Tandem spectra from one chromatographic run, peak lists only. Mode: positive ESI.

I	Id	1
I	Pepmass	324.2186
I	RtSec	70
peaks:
88.1124 | 14
107.0524 | 23
139.0143 | 26
149.0223 | 282
205.0833 | 112
223.0953 | 11
241.1485 | 12
251.1638 | 12
279.0929 | 62
279.1575 | 433
282.1757 | 216
282.1974 | 37
289.1751 | 13
289.2112 | 13
306.2311 | 26
306.2516 | 52
307.2219 | 46
307.2496 | 52
307.2793 | 52
324.2175 | 999

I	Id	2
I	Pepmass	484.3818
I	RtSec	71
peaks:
88.0773 | 72
88.1124 | 291
89.0590 | 35
195.1319 | 32
245.2262 | 59
263.2377 | 45
275.2592 | 29
279.2350 | 59
281.2459 | 53
319.2619 | 31
327.1962 | 46
333.2859 | 32
337.2417 | 72
371.3324 | 43
379.3008 | 37
385.3470 | 63
389.3441 | 129
397.2036 | 49
403.3539 | 363
407.3439 | 99
413.3370 | 228
421.3667 | 268
431.3501 | 634
449.3580 | 545
466.3144 | 55
467.2628 | 49
467.3681 | 999
484.3874 | 749

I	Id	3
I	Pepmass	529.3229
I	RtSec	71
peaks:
59.0650 | 38
74.0979 | 10
115.0879 | 8
133.0917 | 15
156.1394 | 10
177.1084 | 17
250.1855 | 16
274.2789 | 17
316.2343 | 14
317.2114 | 14
409.1505 | 16
434.3698 | 11
456.2759 | 33
456.2908 | 25
458.3700 | 38
469.1624 | 91
469.3321 | 17
469.3581 | 22
470.1993 | 11
473.1482 | 11
476.3860 | 36
494.3492 | 23
494.3967 | 51
511.3653 | 17
512.3728 | 29
512.4018 | 108
516.3010 | 93
529.3279 | 999

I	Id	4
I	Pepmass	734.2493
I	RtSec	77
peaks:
616.1753 | 999
674.2286 | 211
734.2555 | 122

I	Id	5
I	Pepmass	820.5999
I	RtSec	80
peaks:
133.0854 | 21
177.1093 | 12
424.3444 | 12
483.2447 | 25
542.3189 | 480
635.3832 | 117
803.3256 | 11
803.5641 | 18
820.5966 | 999

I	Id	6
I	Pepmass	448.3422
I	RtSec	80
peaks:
85.0292 | 24
223.0507 | 81
243.0201 | 21
271.2039 | 37
279.1131 | 54
319.0512 | 59
335.1783 | 64
375.1133 | 167
431.1739 | 999
448.3417 | 741

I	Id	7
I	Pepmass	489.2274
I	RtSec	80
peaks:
59.0629 | 232
59.0716 | 36
103.0811 | 27
105.0732 | 18
119.0860 | 109
120.0863 | 48
133.0647 | 31
135.0862 | 16
136.0784 | 37
249.1184 | 28
281.1337 | 8
282.1472 | 53
309.1587 | 24
360.2067 | 17
369.1807 | 9
392.3424 | 40
409.3846 | 27
416.2047 | 105
418.3755 | 69
436.3841 | 19
472.2521 | 68
472.2802 | 302
472.4117 | 39
489.2287 | 999

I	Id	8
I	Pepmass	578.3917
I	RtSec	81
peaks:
104.1075 | 26
184.0730 | 116
451.1659 | 30
502.3258 | 67
520.3386 | 999
561.2741 | 31
578.3896 | 156

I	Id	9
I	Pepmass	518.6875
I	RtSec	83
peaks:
71.0817 | 31
81.0712 | 21
88.1115 | 62
104.1080 | 28
146.9804 | 234
184.0661 | 49
184.0774 | 43
313.2717 | 468
399.1645 | 34
415.2184 | 28
455.1864 | 194
456.1904 | 95
459.2436 | 999
460.2489 | 29
473.2034 | 111
474.2129 | 22
500.3710 | 76
501.4104 | 64
502.2387 | 31
502.3298 | 23
516.2991 | 26

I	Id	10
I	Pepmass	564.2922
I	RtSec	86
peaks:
119.0856 | 318
133.0659 | 64
279.1219 | 100
413.1981 | 105
427.1757 | 41
461.2035 | 77
520.3394 | 53
529.2563 | 23
529.4215 | 35
547.2697 | 999
564.2991 | 595

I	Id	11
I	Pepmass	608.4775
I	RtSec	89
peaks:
59.0619 | 51
104.1069 | 45
119.0846 | 64
140.0684 | 52
184.0736 | 95
185.1218 | 40
277.2128 | 105
279.2315 | 175
313.2286 | 46
401.3282 | 109
411.3347 | 55
419.3415 | 60
435.3423 | 69
459.3405 | 48
473.3591 | 42
503.3239 | 59
509.4324 | 68
520.3353 | 110
520.3519 | 43
521.3407 | 618
537.4312 | 96
549.2321 | 98
549.2487 | 89
555.4424 | 473
573.4493 | 979
591.3067 | 64
591.4611 | 999
608.4700 | 815

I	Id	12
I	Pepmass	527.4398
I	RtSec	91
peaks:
59.0631 | 211
86.0928 | 6
104.1037 | 7
104.1125 | 34
105.1093 | 7
173.0799 | 17
184.0749 | 35
240.0943 | 20
338.2685 | 18
371.1756 | 25
467.1519 | 21
467.2620 | 41
467.2938 | 14
468.2605 | 10
468.2816 | 62
474.3637 | 7
483.1605 | 35
486.2990 | 56
492.3309 | 14
497.7781 | 43
510.3339 | 14
510.3738 | 7
520.3256 | 22
527.4383 | 999

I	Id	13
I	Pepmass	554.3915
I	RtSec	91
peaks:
184.0727 | 375
478.3293 | 54
496.3401 | 999
519.4016 | 42
537.4128 | 34
554.3927 | 123

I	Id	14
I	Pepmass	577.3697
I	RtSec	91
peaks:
59.0649 | 20
59.0714 | 6
88.1148 | 7
101.1075 | 6
146.9844 | 15
228.9988 | 12
314.2697 | 8
435.1697 | 15
436.1775 | 10
457.2132 | 14
463.3951 | 27
478.1957 | 31
478.2239 | 5
480.4064 | 14
518.3349 | 29
519.3193 | 79
559.3524 | 11
559.3668 | 19
559.4697 | 15
577.3774 | 999

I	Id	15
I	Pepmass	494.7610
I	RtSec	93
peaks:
104.1061 | 251
117.0106 | 76
165.0220 | 62
183.0367 | 433
184.0442 | 48
184.0754 | 482
229.0039 | 671
230.0081 | 80
374.9391 | 102
375.1838 | 587
379.1047 | 34
380.1098 | 68
407.3330 | 71
435.1736 | 815
435.2046 | 110
436.1678 | 999
436.1839 | 211
436.2063 | 110
459.3645 | 151
476.3107 | 268
477.2216 | 201
477.2885 | 38
478.2119 | 278
478.2398 | 182
478.3336 | 115

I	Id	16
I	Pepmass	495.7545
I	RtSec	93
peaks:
86.0980 | 36
104.1079 | 132
124.9997 | 52
184.0730 | 999
313.2729 | 50
478.3287 | 305

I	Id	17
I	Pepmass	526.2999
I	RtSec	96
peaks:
57.0733 | 101
60.0722 | 138
86.0984 | 186
104.1068 | 607
133.0869 | 180
186.0757 | 243
203.0101 | 381
223.1509 | 133
238.8785 | 207
327.1947 | 645
327.2196 | 161
341.1789 | 999
402.0342 | 179
419.1920 | 91
459.2340 | 859
466.1329 | 577
475.1964 | 97
475.2180 | 291
476.2292 | 389
483.2110 | 587
491.3692 | 395
491.4036 | 197
509.3684 | 402
509.3917 | 452
509.4101 | 488
509.4185 | 201
518.3018 | 304
518.3192 | 949

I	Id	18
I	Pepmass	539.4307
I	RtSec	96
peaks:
88.1131 | 38
175.1484 | 20
177.1589 | 27
189.1645 | 28
223.1612 | 53
235.1693 | 23
245.2266 | 46
279.2335 | 82
281.2447 | 25
345.2778 | 38
379.2985 | 69
391.3382 | 39
391.3601 | 90
393.3735 | 50
457.3891 | 32
467.3851 | 66
468.3868 | 88
485.4012 | 50
503.4047 | 356
504.4153 | 315
521.4211 | 999
522.4197 | 267
522.4451 | 136
539.4252 | 472

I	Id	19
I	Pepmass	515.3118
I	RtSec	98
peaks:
86.0985 | 10
104.1075 | 104
124.9976 | 6
162.9460 | 24
184.0758 | 8
222.0181 | 5
240.0993 | 16
290.9357 | 6
295.1876 | 12
313.2724 | 40
316.9525 | 17
329.2054 | 5
330.2101 | 6
419.1867 | 19
419.2571 | 7
431.1846 | 47
456.2368 | 5
475.2081 | 17
476.7703 | 10
478.2589 | 34
478.3290 | 137
485.7755 | 63
486.2718 | 6
496.3291 | 7
515.3118 | 999

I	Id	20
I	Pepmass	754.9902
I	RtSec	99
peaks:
104.1070 | 34
184.0731 | 69
459.2463 | 197
478.3284 | 57
496.3387 | 797
497.3441 | 50
518.3206 | 999
519.3215 | 93
754.9892 | 199

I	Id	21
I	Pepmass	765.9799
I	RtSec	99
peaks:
459.2473 | 249
518.3193 | 999
519.3251 | 71
765.9851 | 229

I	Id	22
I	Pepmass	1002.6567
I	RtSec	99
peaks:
459.2509 | 15
496.3388 | 141
497.3430 | 13
510.3532 | 15
518.3194 | 88
754.9877 | 13
991.6711 | 481
992.6758 | 82
1002.6551 | 999

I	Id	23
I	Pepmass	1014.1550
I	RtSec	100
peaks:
104.1072 | 30
459.2456 | 277
460.2501 | 78
496.3431 | 25
510.3525 | 23
518.3209 | 999
519.3224 | 474
1014.1522 | 778

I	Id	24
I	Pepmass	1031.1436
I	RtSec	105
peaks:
104.1042 | 10
184.0742 | 16
459.2572 | 5
496.3234 | 27
496.3458 | 36
497.3481 | 16
498.3387 | 5
498.3576 | 5
499.3490 | 7
510.3495 | 9
518.3273 | 125
519.3235 | 59
520.3273 | 7
522.3527 | 27
523.3467 | 10
535.2980 | 13
536.2887 | 6
544.3450 | 27
545.3207 | 8
545.3569 | 8
546.3477 | 7
549.2631 | 8
890.9843 | 15
991.6237 | 8
1013.6361 | 13
1013.6518 | 8
1018.6717 | 8
1031.1431 | 999

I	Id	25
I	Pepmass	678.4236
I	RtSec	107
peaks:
104.1087 | 35
133.0826 | 33
184.0727 | 157
262.1046 | 37
343.3260 | 36
513.1935 | 39
515.2260 | 44
518.3181 | 142
518.3364 | 75
522.3546 | 55
526.3052 | 144
538.3223 | 67
544.3448 | 61
559.1816 | 48
560.2853 | 55
580.5386 | 35
581.4630 | 142
598.4913 | 730
616.2910 | 36
617.1785 | 175
618.1790 | 926
618.2057 | 72
618.2538 | 51
618.2955 | 50
620.4028 | 58
625.4660 | 29
633.1954 | 29
678.4319 | 999

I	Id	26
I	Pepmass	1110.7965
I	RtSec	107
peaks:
459.2479 | 59
485.2680 | 24
518.3210 | 999
522.3602 | 21
544.3380 | 334
545.3430 | 20
1110.7812 | 982

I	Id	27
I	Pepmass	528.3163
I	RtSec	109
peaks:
86.0962 | 22
104.1069 | 146
131.0074 | 20
161.0182 | 41
219.0539 | 39
313.2707 | 24
339.2894 | 92
345.2957 | 40
425.2615 | 103
457.2076 | 26
469.2893 | 999
478.3318 | 55
487.1990 | 350
487.2995 | 23
498.7784 | 53
504.3481 | 54
528.3148 | 401

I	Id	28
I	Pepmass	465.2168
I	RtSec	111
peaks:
119.0844 | 85
131.0849 | 37
167.0635 | 42
195.1176 | 23
197.0731 | 96
209.1322 | 40
213.0500 | 30
220.1241 | 291
222.1455 | 21
223.1478 | 114
225.0665 | 78
235.1463 | 999
236.1617 | 24
237.1630 | 308
259.0160 | 22
281.1074 | 82
299.1201 | 84
313.1357 | 108
331.1466 | 512
412.3185 | 25
429.3259 | 24
448.3564 | 86
465.2181 | 412

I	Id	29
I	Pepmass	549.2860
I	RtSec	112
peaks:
59.0627 | 92
119.0854 | 69
120.0879 | 28
133.0638 | 22
184.0719 | 85
185.0762 | 20
235.1465 | 7
236.1465 | 6
263.1302 | 19
264.1287 | 8
308.1168 | 5
397.2021 | 9
398.2029 | 17
408.3039 | 10
412.1955 | 5
435.1706 | 19
437.1791 | 19
437.2054 | 10
485.2700 | 14
489.3181 | 12
490.2465 | 10
493.2381 | 9
505.3489 | 13
531.2717 | 6
531.3010 | 12
531.3514 | 8
532.2767 | 252
549.2847 | 999

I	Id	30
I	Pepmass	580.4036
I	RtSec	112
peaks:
104.1076 | 33
184.0733 | 146
504.3442 | 78
522.3559 | 999
580.4096 | 154

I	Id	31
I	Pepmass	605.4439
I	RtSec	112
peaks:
325.2113 | 999
522.3477 | 57
545.3336 | 37
605.4381 | 456

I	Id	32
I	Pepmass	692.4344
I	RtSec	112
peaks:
100.1144 | 99
104.1043 | 126
184.0733 | 87
203.0084 | 25
262.0850 | 108
457.2077 | 62
459.2568 | 37
485.2668 | 51
504.2660 | 65
518.3333 | 92
522.7873 | 27
532.3298 | 54
544.3267 | 81
544.3395 | 54
552.3232 | 959
552.3626 | 41
552.8178 | 346
560.3045 | 179
603.1686 | 57
632.1664 | 29
632.2072 | 117
632.2746 | 44
632.3864 | 29
632.4280 | 157
632.4497 | 66
634.4485 | 44
662.2488 | 45
692.4373 | 999

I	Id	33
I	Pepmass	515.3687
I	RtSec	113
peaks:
100.1122 | 13
101.1087 | 27
104.1041 | 13
119.0847 | 11
235.1304 | 34
237.1451 | 56
247.1653 | 61
265.1803 | 44
273.1820 | 59
281.2515 | 6
291.1927 | 19
295.2216 | 27
319.2150 | 8
321.2393 | 9
395.1907 | 7
416.2046 | 17
434.4059 | 21
441.1812 | 14
444.3879 | 13
452.4190 | 27
456.2868 | 18
458.1571 | 97
458.1938 | 6
459.1576 | 272
478.3305 | 10
480.3710 | 12
498.4182 | 49
515.3705 | 999

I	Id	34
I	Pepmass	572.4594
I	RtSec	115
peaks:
89.0613 | 27
104.1080 | 44
133.0863 | 53
134.0890 | 22
135.0913 | 9
177.1124 | 27
178.1152 | 14
184.0732 | 192
221.1377 | 9
371.2274 | 43
372.2312 | 129
373.2340 | 160
513.2787 | 17
531.1664 | 20
554.3602 | 104
555.4382 | 44
570.5400 | 10
572.4625 | 999

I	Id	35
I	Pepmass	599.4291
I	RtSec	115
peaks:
59.0633 | 139
104.1092 | 30
163.1118 | 74
179.1076 | 78
184.0718 | 61
219.1754 | 296
256.2328 | 66
297.2383 | 87
319.1949 | 999
346.1816 | 34
364.1886 | 96
375.1774 | 56
414.1759 | 47
470.2274 | 342
511.3687 | 101
512.3556 | 156
512.3843 | 40
526.2919 | 251
539.2487 | 49
539.3552 | 88
544.3402 | 38
546.4274 | 37
564.4664 | 129
581.4507 | 71
581.4654 | 49
581.5125 | 44
582.3549 | 60
582.4281 | 44

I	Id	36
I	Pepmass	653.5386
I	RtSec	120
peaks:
59.0639 | 75
123.0908 | 63
184.0715 | 11
220.1798 | 22
473.2639 | 32
474.2627 | 17
490.2269 | 14
492.2869 | 40
493.2869 | 46
510.3473 | 54
511.1927 | 19
511.3514 | 19
532.3300 | 48
532.3513 | 23
533.3434 | 55
544.3221 | 19
548.2759 | 29
548.3171 | 24
549.3069 | 160
571.3602 | 32
593.2197 | 10
593.3130 | 61
593.3435 | 70
617.2959 | 10
618.3764 | 10
622.3196 | 21
636.5020 | 21
653.5439 | 999

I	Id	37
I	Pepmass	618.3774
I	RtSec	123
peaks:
88.0766 | 20
88.1137 | 234
119.0860 | 26
133.0662 | 6
263.1235 | 12
397.2035 | 13
531.2721 | 92
533.3455 | 5
618.3730 | 999

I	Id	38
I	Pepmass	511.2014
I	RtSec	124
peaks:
86.0982 | 42
104.1082 | 231
105.1114 | 66
125.0001 | 63
184.0733 | 999
185.0760 | 296
258.1113 | 27
328.2928 | 71
434.2736 | 23
455.1367 | 143
493.3470 | 530
511.1971 | 250

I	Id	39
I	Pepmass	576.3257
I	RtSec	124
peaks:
88.1137 | 176
119.0857 | 127
133.0649 | 28
235.1476 | 8
237.1607 | 7
263.1264 | 53
307.1183 | 19
397.2010 | 48
411.1831 | 22
433.1528 | 11
520.3372 | 9
531.2729 | 320
574.4811 | 7
576.3244 | 999

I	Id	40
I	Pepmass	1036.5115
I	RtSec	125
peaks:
119.0847 | 34
307.1184 | 21
397.2005 | 64
411.1779 | 33
506.3589 | 25
531.2727 | 999
548.2993 | 449
1036.5043 | 287

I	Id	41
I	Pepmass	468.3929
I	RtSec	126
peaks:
81.0701 | 16
89.0609 | 72
97.1023 | 27
109.1036 | 19
133.0856 | 135
137.1322 | 16
147.1171 | 22
177.1102 | 78
201.1632 | 17
283.1724 | 556
295.1839 | 21
296.2923 | 21
313.2462 | 21
327.2885 | 221
387.3642 | 27
389.3499 | 24
391.3467 | 36
391.3719 | 66
397.3406 | 94
405.3694 | 170
407.2558 | 55
415.3561 | 437
433.3642 | 486
450.2869 | 99
450.3181 | 32
450.3703 | 32
451.3678 | 303
468.3876 | 999

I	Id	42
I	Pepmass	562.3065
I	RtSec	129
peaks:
74.0988 | 610
88.1173 | 62
119.0786 | 48
119.0883 | 258
295.1936 | 152
397.1928 | 221
411.1748 | 135
433.1507 | 277
441.2244 | 186
450.1828 | 141
452.1619 | 212
452.1809 | 189
458.3213 | 237
491.3969 | 393
502.3304 | 249
503.2529 | 149
503.2624 | 249
509.4046 | 150
527.4098 | 611
531.2505 | 384
531.2787 | 855
545.2642 | 207
545.4195 | 999
560.5050 | 53

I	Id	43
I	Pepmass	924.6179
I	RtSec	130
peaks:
195.1226 | 283
377.3264 | 523
394.3535 | 999
531.2692 | 65
864.3879 | 21
864.5721 | 28
924.6112 | 190

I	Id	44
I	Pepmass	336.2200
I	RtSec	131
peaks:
295.1933 | 999

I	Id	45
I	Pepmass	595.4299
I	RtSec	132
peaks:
137.1353 | 8
277.2178 | 9
279.2305 | 35
316.2025 | 19
321.2802 | 9
391.3615 | 32
393.3698 | 9
399.3250 | 10
403.3632 | 8
405.3726 | 38
417.3409 | 16
429.3800 | 13
435.3456 | 38
463.3839 | 14
477.3898 | 16
508.3705 | 14
535.3261 | 9
535.3479 | 10
535.4542 | 18
541.4633 | 22
542.4464 | 23
554.4378 | 13
559.4752 | 114
560.4703 | 97
577.4224 | 14
577.4803 | 237
578.4738 | 13
595.4335 | 999

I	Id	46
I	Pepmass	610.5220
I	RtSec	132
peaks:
171.0989 | 22
185.1187 | 25
209.1544 | 26
277.2155 | 107
279.2313 | 463
295.1935 | 32
295.2247 | 65
297.2403 | 53
305.2449 | 34
313.2367 | 49
315.2534 | 62
354.2325 | 31
389.3421 | 52
391.3562 | 47
403.3578 | 161
419.3437 | 34
445.3282 | 20
447.3463 | 22
463.3581 | 34
521.4392 | 43
539.4451 | 54
547.4828 | 23
557.4564 | 363
575.4665 | 999
593.4763 | 843

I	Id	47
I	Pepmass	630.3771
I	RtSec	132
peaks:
100.1129 | 57
119.0862 | 53
133.0634 | 15
235.1510 | 6
237.1693 | 6
263.1268 | 28
307.1151 | 9
397.2021 | 30
411.1792 | 23
415.2514 | 9
416.2637 | 14
417.2578 | 25
531.2733 | 209
589.3975 | 20
613.4661 | 7
613.4983 | 6
630.3786 | 999

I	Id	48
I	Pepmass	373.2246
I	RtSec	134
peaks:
67.0567 | 66
95.0839 | 102
149.1252 | 178
150.1373 | 139
162.1354 | 62
179.1815 | 65
189.1648 | 167
201.1395 | 92
245.2280 | 152
246.2289 | 275
263.2348 | 105
264.2427 | 606
282.2436 | 54
283.2617 | 136
284.2673 | 656
295.1885 | 999
313.2089 | 86
315.1590 | 115
320.2906 | 87
332.1896 | 88
338.2618 | 149
338.3055 | 104
338.3227 | 89
355.2110 | 639
355.2874 | 122
356.1145 | 274
356.1964 | 122
356.2918 | 457

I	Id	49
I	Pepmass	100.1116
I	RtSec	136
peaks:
53.0049 | 23
53.0422 | 42
55.0575 | 899
83.0865 | 887
100.1142 | 999

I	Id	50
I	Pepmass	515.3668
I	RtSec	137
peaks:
100.1142 | 31
101.1084 | 40
119.0846 | 11
120.0886 | 8
199.1659 | 15
237.1414 | 16
245.1443 | 11
247.1643 | 175
264.2432 | 6
265.1770 | 224
273.1786 | 106
291.1875 | 89
411.1741 | 46
415.2087 | 21
416.1972 | 28
416.2226 | 60
452.4137 | 52
455.1936 | 30
462.4014 | 30
497.3074 | 31
498.4238 | 8
515.3667 | 999

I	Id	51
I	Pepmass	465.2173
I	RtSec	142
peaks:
119.0855 | 50
129.0692 | 23
131.0849 | 50
167.0566 | 20
197.0687 | 41
205.0952 | 21
208.1263 | 21
220.1234 | 392
222.1411 | 27
223.1479 | 187
225.0636 | 74
235.1469 | 999
236.1594 | 27
237.1631 | 200
251.1381 | 27
281.1074 | 113
293.3083 | 30
299.1198 | 60
313.1297 | 45
313.1431 | 21
331.1446 | 970
361.2017 | 123
403.2147 | 56
405.2160 | 156
412.3326 | 25
430.3358 | 46
447.3120 | 39
465.2231 | 364

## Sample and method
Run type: pooled QC
Method: positive mode
Data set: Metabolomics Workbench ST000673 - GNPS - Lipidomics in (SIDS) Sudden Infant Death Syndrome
